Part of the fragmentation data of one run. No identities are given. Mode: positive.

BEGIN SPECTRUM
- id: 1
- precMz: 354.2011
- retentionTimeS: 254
116.069=58;120.082=20;150.101=22;
157.104=17;161.090=19;165.131=16;
170.109=21;181.099=20;192.133=16;
211.143=65;213.105=20;243.177=21;
312.665=18;316.197=18;320.241=16;
334.061=18;334.201=24;335.186=24;
337.142=17;352.219=34;352.255=17;
354.202=100
END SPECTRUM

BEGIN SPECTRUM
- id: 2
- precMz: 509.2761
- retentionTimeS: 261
86.097=9;116.073=7;144.082=35;
145.085=11;168.101=7;180.101=100;
181.103=11;211.144=8;217.095=14;
246.111=8;293.183=17;303.166=9;
305.181=11;306.185=9;393.189=11;
455.351=8;491.291=8;506.290=8;
507.250=9;507.290=9;507.330=10;
509.278=52
END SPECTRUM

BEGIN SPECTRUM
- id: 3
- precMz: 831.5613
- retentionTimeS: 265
157.102=7;211.148=11;335.235=18;
336.246=7;351.228=12;353.247=83;
354.249=17;369.239=8;371.256=100;
372.260=40;373.268=19;387.251=15;
389.266=88;390.270=29;405.259=16;
406.273=10;407.278=54;408.279=16;
423.278=12;814.558=9;829.545=8;
831.567=33
END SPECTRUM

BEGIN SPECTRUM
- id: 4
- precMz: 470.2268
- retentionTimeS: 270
138.054=4;162.090=4;180.099=10;
213.102=6;317.147=4;345.143=100;
346.146=24;347.154=5;353.242=5;
429.259=7;451.221=6;467.270=16;
468.280=11;470.228=58
END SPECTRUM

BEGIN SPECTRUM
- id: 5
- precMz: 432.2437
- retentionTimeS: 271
116.069=5;171.115=5;177.124=7;
194.114=5;197.133=8;212.182=4;
236.127=11;252.180=7;266.109=10;
289.192=12;290.213=5;292.181=5;
306.101=6;335.191=11;337.204=4;
367.260=5;393.237=5;395.249=5;
426.286=5;430.219=10;430.283=11;
432.245=100
END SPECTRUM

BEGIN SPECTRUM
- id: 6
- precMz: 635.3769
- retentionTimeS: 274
213.118=4;285.169=6;301.150=6;
305.181=6;307.196=6;327.167=4;
329.183=100;330.186=15;344.165=10;
420.192=5;421.200=5;466.233=4;
468.250=26;469.253=7;589.305=5;
591.309=5;593.335=33;594.337=9;
632.306=8;632.348=6;633.224=5;
633.337=8
END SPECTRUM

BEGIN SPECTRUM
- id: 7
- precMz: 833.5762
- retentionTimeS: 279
211.147=8;252.186=6;253.194=9;
271.205=7;335.234=11;351.231=6;
353.246=64;354.250=18;355.262=9;
369.243=7;371.256=100;372.259=25;
373.269=13;387.253=10;389.267=58;
390.271=19;405.259=13;407.279=30;
408.277=10;423.271=8;424.274=6;
833.578=11
END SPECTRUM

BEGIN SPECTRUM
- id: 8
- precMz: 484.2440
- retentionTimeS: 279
159.115=5;173.131=6;180.102=6;
185.133=4;237.159=5;259.168=5;
271.145=6;303.169=5;335.232=5;
353.247=23;354.250=5;359.158=33;
360.164=8;369.243=18;371.257=100;
372.260=16;389.264=9;484.242=14
END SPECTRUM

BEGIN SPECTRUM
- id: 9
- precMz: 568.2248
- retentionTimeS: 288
355.260=5;373.271=6;393.209=15;
411.221=47;412.225=10;429.231=26;
430.235=9;447.242=27;448.248=4;
465.254=9;509.185=7;527.196=51;
528.197=17;529.209=5;543.186=5;
545.208=100;546.210=22;547.210=5
END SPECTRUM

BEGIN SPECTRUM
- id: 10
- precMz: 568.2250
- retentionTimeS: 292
355.262=5;373.266=7;393.208=15;
394.212=11;411.221=63;412.223=18;
429.228=38;430.231=8;447.242=34;
448.251=8;465.259=6;466.252=5;
491.183=6;495.328=8;509.184=6;
527.195=70;528.206=15;545.209=100;
546.213=31;547.210=10;566.386=6
END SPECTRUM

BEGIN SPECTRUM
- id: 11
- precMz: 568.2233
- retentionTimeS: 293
180.102=7;355.259=5;373.277=8;
393.208=28;394.213=5;411.220=53;
412.222=15;429.230=39;430.233=5;
447.241=22;448.240=9;465.254=11;
491.175=7;492.187=6;509.183=11;
527.196=61;528.198=12;529.197=6;
545.209=100;546.214=16;547.203=5;
565.359=5
END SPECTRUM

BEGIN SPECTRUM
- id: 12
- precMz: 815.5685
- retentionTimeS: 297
335.230=14;337.252=13;351.233=21;
353.246=48;354.251=11;355.261=70;
356.264=17;369.238=15;371.257=75;
372.262=18;373.274=65;374.277=26;
387.250=47;388.248=12;389.267=84;
390.271=16;391.283=12;405.262=34;
406.269=15;407.276=100;408.283=24;
409.274=10
END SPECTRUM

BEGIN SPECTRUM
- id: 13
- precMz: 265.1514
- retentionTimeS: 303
81.073=19;105.071=13;167.076=14;
196.094=21;206.111=19;215.119=60;
223.121=15;224.123=100;227.020=13;
232.120=16;233.104=15;233.128=61;
234.114=13;236.135=19;241.128=27;
242.133=46;244.130=18;245.138=16;
251.092=14;251.150=15;254.139=12;
263.147=26
END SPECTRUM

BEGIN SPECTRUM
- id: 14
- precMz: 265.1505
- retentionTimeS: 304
105.076=25;122.084=22;123.087=22;
148.903=31;150.059=45;159.070=23;
183.109=25;191.106=26;196.094=35;
200.152=23;215.121=51;220.209=28;
223.109=23;224.129=98;224.282=27;
233.132=100;236.130=35;241.079=26;
242.133=55;247.164=32;258.156=28;
263.152=78
END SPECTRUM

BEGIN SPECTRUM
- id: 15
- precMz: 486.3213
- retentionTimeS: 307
101.062=4;119.084=4;130.088=4;
137.089=4;199.148=4;229.144=4;
277.103=4;430.303=4;439.301=5;
449.279=7;450.304=7;451.303=4;
466.326=4;467.324=5;468.309=12;
469.317=6;471.311=4;483.260=4;
484.233=4;484.266=8;484.303=8;
486.319=100
END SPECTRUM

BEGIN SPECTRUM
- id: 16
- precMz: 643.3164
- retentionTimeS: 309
120.082=8;144.079=8;164.067=8;
180.101=47;181.106=16;210.061=11;
212.074=11;275.178=9;303.171=9;
305.184=11;335.135=12;355.262=17;
371.245=19;373.271=11;374.276=9;
375.131=23;485.228=11;500.220=38;
501.224=27;627.337=10;641.313=15;
643.323=100
END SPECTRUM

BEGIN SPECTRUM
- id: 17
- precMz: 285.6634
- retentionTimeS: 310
145.098=10;154.088=10;163.062=11;
178.091=13;187.089=13;196.096=10;
206.111=15;215.120=43;224.121=81;
224.860=11;225.126=17;233.128=100;
242.133=27;251.090=13;251.137=57;
254.150=22;260.143=97;263.149=70;
269.109=27;272.154=91;274.157=16;
283.157=28
END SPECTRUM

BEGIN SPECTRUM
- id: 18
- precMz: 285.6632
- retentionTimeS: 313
188.089=12;196.112=13;197.108=14;
206.115=42;210.114=14;211.113=14;
215.118=56;217.157=12;224.123=100;
225.128=13;231.091=10;233.130=78;
242.132=69;251.138=46;254.141=19;
260.142=46;261.148=14;263.148=27;
271.120=14;272.157=59;274.156=40;
283.162=13
END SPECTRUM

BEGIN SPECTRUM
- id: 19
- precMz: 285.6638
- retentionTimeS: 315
81.072=7;170.061=7;191.042=7;
198.089=7;206.115=10;215.118=52;
216.114=8;224.122=100;233.128=84;
242.135=85;245.136=9;251.139=70;
252.234=9;254.144=46;260.144=42;
263.147=28;269.153=9;271.122=8;
272.153=65;273.115=8;274.153=58;
283.160=9
END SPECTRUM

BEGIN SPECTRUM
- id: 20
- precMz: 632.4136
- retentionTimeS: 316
135.114=10;159.117=7;161.134=10;
180.101=9;195.136=12;355.261=64;
356.270=12;373.272=35;374.279=19;
411.219=28;429.232=27;430.230=8;
447.240=36;448.239=16;463.236=16;
465.252=44;466.259=8;483.257=11;
605.398=8;613.902=8;629.347=7;
632.412=100
END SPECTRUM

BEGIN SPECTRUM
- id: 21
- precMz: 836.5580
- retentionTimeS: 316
161.132=10;353.247=17;355.261=57;
356.268=25;371.255=17;373.273=47;
374.278=16;389.268=19;390.273=9;
424.305=20;426.322=12;427.241=18;
429.256=27;430.263=11;431.276=100;
432.279=22;447.242=24;465.248=33;
632.414=37;632.918=30;633.418=19;
836.560=46
END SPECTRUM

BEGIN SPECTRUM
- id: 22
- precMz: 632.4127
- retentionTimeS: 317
173.132=14;175.147=13;245.152=15;
337.251=33;353.247=16;355.262=100;
356.264=19;373.272=73;374.273=16;
411.218=16;427.216=34;429.225=42;
430.231=14;445.224=66;447.240=72;
463.239=40;465.252=76;481.247=30;
483.259=16;630.394=24;630.898=34;
632.410=88
END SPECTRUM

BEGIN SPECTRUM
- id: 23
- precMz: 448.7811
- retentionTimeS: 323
195.140=14;353.250=15;355.263=40;
356.266=16;371.261=14;373.269=15;
389.272=19;409.247=20;411.217=20;
427.260=23;428.266=25;429.220=35;
429.269=15;430.236=25;436.268=49;
436.768=26;437.270=54;437.774=26;
445.219=20;446.278=99;447.241=100;
447.270=71
END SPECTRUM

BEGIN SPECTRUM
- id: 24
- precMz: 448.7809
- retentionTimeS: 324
159.115=17;271.209=12;353.245=33;
355.262=43;371.258=17;389.273=15;
401.257=12;411.223=21;418.764=14;
420.273=12;428.270=18;429.230=30;
430.242=14;436.264=42;436.765=12;
437.273=76;437.782=39;445.228=18;
446.281=95;446.788=27;447.200=24;
447.249=100
END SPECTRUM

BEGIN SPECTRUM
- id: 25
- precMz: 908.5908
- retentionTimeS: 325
126.022=6;208.059=4;229.159=4;
321.255=5;339.269=12;340.265=4;
354.172=6;464.283=100;465.287=34;
466.284=11;482.294=16;483.294=4;
500.303=87;501.306=31;502.306=10
END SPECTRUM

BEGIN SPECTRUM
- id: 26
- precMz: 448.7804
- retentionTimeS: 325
159.115=16;161.131=19;177.128=24;
353.243=18;355.263=45;373.265=17;
389.267=21;401.753=15;427.263=22;
427.777=20;428.267=37;429.230=39;
429.285=24;430.234=22;436.266=33;
436.762=17;437.275=100;437.769=23;
446.237=17;446.281=96;446.778=37;
447.242=88
END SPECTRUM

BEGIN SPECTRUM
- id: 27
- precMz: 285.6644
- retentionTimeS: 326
85.071=8;121.105=7;164.075=8;
178.097=12;193.038=7;206.112=13;
215.058=7;215.120=33;224.123=100;
233.128=52;242.134=21;251.139=23;
254.146=33;260.142=22;262.873=8;
263.149=58;265.153=7;267.261=7;
272.154=78;273.129=6;274.157=25;
283.128=9
END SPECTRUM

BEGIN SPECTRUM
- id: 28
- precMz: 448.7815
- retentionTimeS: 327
159.114=13;215.142=13;337.253=26;
355.263=40;356.262=19;389.271=22;
410.259=27;411.219=19;419.268=43;
419.767=20;427.264=13;428.272=23;
429.237=32;429.295=15;431.262=13;
431.308=13;437.276=100;437.777=35;
446.281=66;446.784=25;447.241=69;
447.276=40
END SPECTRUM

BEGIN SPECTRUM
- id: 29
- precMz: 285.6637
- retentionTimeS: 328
131.083=6;183.092=6;189.081=6;
196.092=18;203.106=12;206.113=28;
211.144=9;215.117=35;224.125=100;
232.122=11;233.084=12;233.131=58;
242.131=33;245.140=8;251.140=13;
254.140=19;260.145=19;263.151=59;
266.934=6;272.155=40;273.151=8;
274.157=20
END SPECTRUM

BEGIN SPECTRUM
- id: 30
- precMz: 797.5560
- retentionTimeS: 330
245.153=4;335.232=7;353.246=53;
354.250=14;355.262=23;356.262=7;
371.256=100;372.258=23;373.269=26;
374.275=4;389.267=44;390.243=5;
390.274=9;391.278=11
END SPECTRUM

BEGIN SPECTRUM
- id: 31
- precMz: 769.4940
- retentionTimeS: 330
159.116=4;209.149=4;277.214=6;
279.230=100;280.232=18;355.261=23;
356.266=6;373.269=15;391.284=8;
407.277=6
END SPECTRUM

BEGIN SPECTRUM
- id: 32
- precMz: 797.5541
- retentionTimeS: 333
159.117=10;185.130=8;302.211=8;
335.238=23;353.246=79;354.249=16;
355.263=43;356.258=8;369.244=11;
371.215=9;371.258=100;372.260=21;
373.270=42;374.278=19;387.247=9;
389.265=51;390.269=11;391.216=12;
391.273=14;401.214=10;407.280=27;
436.212=12
END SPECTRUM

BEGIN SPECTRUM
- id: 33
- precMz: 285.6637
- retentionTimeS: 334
117.068=21;196.091=22;206.112=35;
214.110=47;215.114=31;217.079=22;
221.126=22;223.115=100;224.121=41;
232.118=90;233.127=75;241.127=73;
242.131=31;251.143=50;253.130=33;
256.130=23;259.130=31;260.141=33;
262.142=54;263.153=67;264.104=28;
271.144=30
END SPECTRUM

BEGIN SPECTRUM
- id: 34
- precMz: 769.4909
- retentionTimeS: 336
147.117=4;159.115=9;173.133=4;
185.131=5;199.142=4;213.162=5;
273.184=4;279.231=90;280.232=12;
337.249=9;353.247=13;355.262=68;
356.266=18;371.254=6;373.273=100;
374.276=25;389.266=7;391.283=8;
407.276=7;409.293=39;410.298=10
END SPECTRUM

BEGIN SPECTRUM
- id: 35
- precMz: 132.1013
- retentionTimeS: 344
86.097=95;129.060=11;132.103=100
END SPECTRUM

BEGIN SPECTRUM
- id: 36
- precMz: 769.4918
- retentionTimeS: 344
213.162=4;247.169=4;279.231=100;
280.234=15;355.260=40;356.265=14;
359.182=9;371.256=6;373.272=100;
374.276=22;391.285=11;409.294=6
END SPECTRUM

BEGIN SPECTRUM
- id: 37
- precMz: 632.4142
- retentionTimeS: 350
133.101=12;199.146=8;211.152=7;
245.152=10;247.171=8;355.261=100;
356.263=39;357.267=6;373.274=47;
374.276=8;393.208=15;411.222=12;
412.223=9;429.233=20;447.247=28;
448.247=9;465.254=59;466.254=15;
483.263=15;623.406=7;630.425=6;
632.416=55
END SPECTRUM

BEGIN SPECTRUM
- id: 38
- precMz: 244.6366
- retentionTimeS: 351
81.071=4;95.088=6;107.084=5;
113.970=4;119.090=5;170.076=7;
174.078=5;177.081=6;183.087=6;
197.047=4;203.100=18;206.114=6;
214.110=4;215.122=21;224.124=46;
233.130=100;242.134=88;243.126=10
END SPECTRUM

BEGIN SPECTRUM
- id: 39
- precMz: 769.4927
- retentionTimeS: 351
213.161=4;279.230=26;280.233=6;
355.262=100;356.264=25;357.272=5;
373.271=71;374.275=14;391.284=6
END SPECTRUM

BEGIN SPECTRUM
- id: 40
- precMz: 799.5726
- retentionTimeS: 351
355.262=100;356.265=25;373.272=68;
374.277=22;389.263=4;391.284=12;
799.569=6
END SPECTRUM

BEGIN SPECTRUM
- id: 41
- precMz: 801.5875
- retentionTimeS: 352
213.163=5;245.152=5;355.262=100;
356.266=25;357.273=6;373.273=81;
374.276=23;375.279=4;391.282=14;
392.286=5
END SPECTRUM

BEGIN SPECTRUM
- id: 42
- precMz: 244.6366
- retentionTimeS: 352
137.059=10;159.033=11;167.040=10;
170.079=17;172.130=14;173.132=12;
175.082=18;181.158=10;190.093=20;
196.093=25;197.109=17;203.101=14;
206.122=13;209.153=11;210.113=10;
212.148=12;218.092=12;224.068=10;
224.125=100;225.121=14;233.127=87;
242.134=96
END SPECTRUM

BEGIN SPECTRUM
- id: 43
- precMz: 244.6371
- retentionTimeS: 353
83.090=6;127.043=6;144.093=13;
169.101=6;170.076=12;174.096=6;
183.085=12;190.090=6;190.999=6;
191.101=8;199.094=5;207.781=6;
215.118=16;224.064=6;224.122=57;
233.128=96;233.831=7;235.124=10;
236.109=6;240.173=5;242.132=100;
243.134=10
END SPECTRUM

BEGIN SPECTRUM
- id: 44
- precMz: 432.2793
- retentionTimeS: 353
119.091=5;135.114=5;147.118=5;
154.072=5;159.116=12;161.131=10;
189.162=8;207.137=6;217.154=5;
227.178=4;231.177=6;301.220=4;
355.257=16;357.274=6;371.263=6;
395.239=8;413.302=32;415.320=13;
416.316=5;429.784=4;430.261=11;
432.280=100
END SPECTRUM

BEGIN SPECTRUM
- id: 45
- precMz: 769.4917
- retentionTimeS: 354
137.132=4;199.149=5;213.162=6;
279.231=37;280.234=9;337.253=4;
355.261=100;356.266=28;357.276=27;
358.281=6;371.255=5;373.271=93;
374.274=28;375.287=5;391.280=10
END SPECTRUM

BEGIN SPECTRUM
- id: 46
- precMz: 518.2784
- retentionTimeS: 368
132.101=8;395.227=19;413.235=50;
414.236=12;429.221=8;431.201=8;
431.247=65;432.248=25;447.248=7;
449.258=77;450.258=10;465.249=9;
467.264=47;468.270=11;493.242=11;
495.262=100;496.266=21;513.277=10;
515.295=16;515.352=10;516.317=8;
516.360=17
END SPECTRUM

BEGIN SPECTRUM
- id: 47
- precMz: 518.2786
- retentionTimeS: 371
132.101=8;395.219=28;396.232=9;
413.235=67;414.240=24;415.247=15;
429.238=9;431.248=65;432.250=21;
447.237=15;449.256=55;450.258=24;
465.249=17;466.254=12;467.269=61;
468.267=19;493.247=31;495.260=100;
496.268=20;515.283=8;516.337=7;
518.285=15
END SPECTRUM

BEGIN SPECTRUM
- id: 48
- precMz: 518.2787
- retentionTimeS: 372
395.221=20;413.237=45;431.245=75;
432.248=21;447.243=16;449.254=50;
450.261=17;451.267=10;467.268=49;
468.271=12;477.250=10;493.239=10;
495.191=9;495.258=100;496.272=27;
497.264=11;499.297=11;503.341=9;
513.275=11;515.290=10;515.372=12;
518.273=13
END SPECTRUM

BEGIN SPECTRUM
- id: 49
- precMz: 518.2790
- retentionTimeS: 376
143.085=12;145.100=15;159.113=17;
199.143=11;201.129=11;253.195=16;
335.233=15;353.249=38;354.255=16;
371.260=27;372.255=10;389.264=29;
413.236=34;431.248=39;449.256=44;
450.261=21;467.266=37;495.260=100;
496.254=16;501.349=10;515.297=12;
515.369=22
END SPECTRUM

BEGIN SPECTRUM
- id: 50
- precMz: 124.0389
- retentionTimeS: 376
78.041=6;122.039=6;124.040=100
END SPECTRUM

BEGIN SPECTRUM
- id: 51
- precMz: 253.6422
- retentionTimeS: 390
107.039=38;107.086=30;108.071=32;
109.098=30;117.068=35;133.061=31;
137.142=44;159.118=49;176.071=38;
177.168=31;183.083=42;185.007=33;
201.088=36;220.133=35;223.120=41;
224.123=53;233.126=100;241.154=35;
242.133=40;244.130=31;245.138=51;
249.111=42
END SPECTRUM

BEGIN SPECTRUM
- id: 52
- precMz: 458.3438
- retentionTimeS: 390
85.030=10;127.112=5;128.068=6;
153.123=7;282.292=5;311.218=6;
410.262=11;411.267=7;413.269=8;
414.269=45;415.271=29;439.299=20;
439.330=39;440.319=9;447.244=8;
455.231=6;455.340=9;456.235=7;
456.272=9;456.324=8;456.373=7;
458.344=100
END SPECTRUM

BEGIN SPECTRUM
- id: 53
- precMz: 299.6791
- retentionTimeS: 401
95.086=19;112.045=15;131.088=18;
155.917=20;185.051=21;193.121=17;
215.124=22;224.123=33;229.105=17;
238.143=57;247.137=30;248.158=17;
256.148=100;263.245=21;265.157=79;
268.161=37;274.163=43;277.165=29;
280.257=55;281.267=22;282.279=17;
285.760=17
END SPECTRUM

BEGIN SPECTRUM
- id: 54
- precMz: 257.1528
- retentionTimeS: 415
83.085=8;107.084=12;109.097=8;
135.115=10;145.097=9;149.131=14;
164.079=17;169.069=11;170.075=8;
171.083=8;177.083=8;178.092=10;
197.046=8;198.110=8;216.129=14;
225.132=78;234.135=100;237.137=23;
243.145=25;246.147=43;255.093=10;
255.150=17
END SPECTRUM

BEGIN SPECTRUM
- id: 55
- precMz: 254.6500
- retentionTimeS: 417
83.089=12;137.055=8;144.070=11;
149.132=14;157.070=14;161.069=8;
161.130=11;171.077=11;178.097=18;
184.089=23;193.097=9;197.043=10;
198.122=8;207.123=11;213.114=10;
216.131=10;225.132=85;233.088=8;
234.138=100;243.094=14;243.143=21;
246.146=38
END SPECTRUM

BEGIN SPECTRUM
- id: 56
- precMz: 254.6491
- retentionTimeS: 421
84.092=6;93.075=11;109.100=13;
119.044=7;123.113=6;131.079=7;
135.110=6;137.056=14;141.058=9;
158.078=7;159.031=6;170.080=18;
173.084=7;181.933=6;185.100=7;
188.797=6;205.091=8;225.133=72;
234.137=100;234.179=9;243.138=11;
246.146=13
END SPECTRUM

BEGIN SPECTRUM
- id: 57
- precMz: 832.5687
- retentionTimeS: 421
299.257=51;300.259=8;357.276=9;
358.283=6;422.268=5;437.192=5;
440.276=100;441.278=18
END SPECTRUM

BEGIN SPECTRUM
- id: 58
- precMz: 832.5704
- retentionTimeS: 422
268.263=4;299.256=54;300.260=10;
357.277=11;358.281=7;422.266=7;
437.191=5;440.276=100;441.278=23
END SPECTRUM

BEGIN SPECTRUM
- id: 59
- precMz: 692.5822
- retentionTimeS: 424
252.267=8;264.267=4;282.278=100;
283.282=19;300.288=85;301.291=15;
357.277=9
END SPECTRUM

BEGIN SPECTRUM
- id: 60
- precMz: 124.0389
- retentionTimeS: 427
102.970=5;124.038=100
END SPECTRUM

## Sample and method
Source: Mus musculus
Acquired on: maXis
Preparation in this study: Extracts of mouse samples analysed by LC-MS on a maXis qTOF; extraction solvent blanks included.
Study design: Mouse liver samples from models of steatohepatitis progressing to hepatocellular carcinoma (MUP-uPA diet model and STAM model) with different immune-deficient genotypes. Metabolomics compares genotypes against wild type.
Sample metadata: genotype: IgHEL transgenic; model: STAM
Project: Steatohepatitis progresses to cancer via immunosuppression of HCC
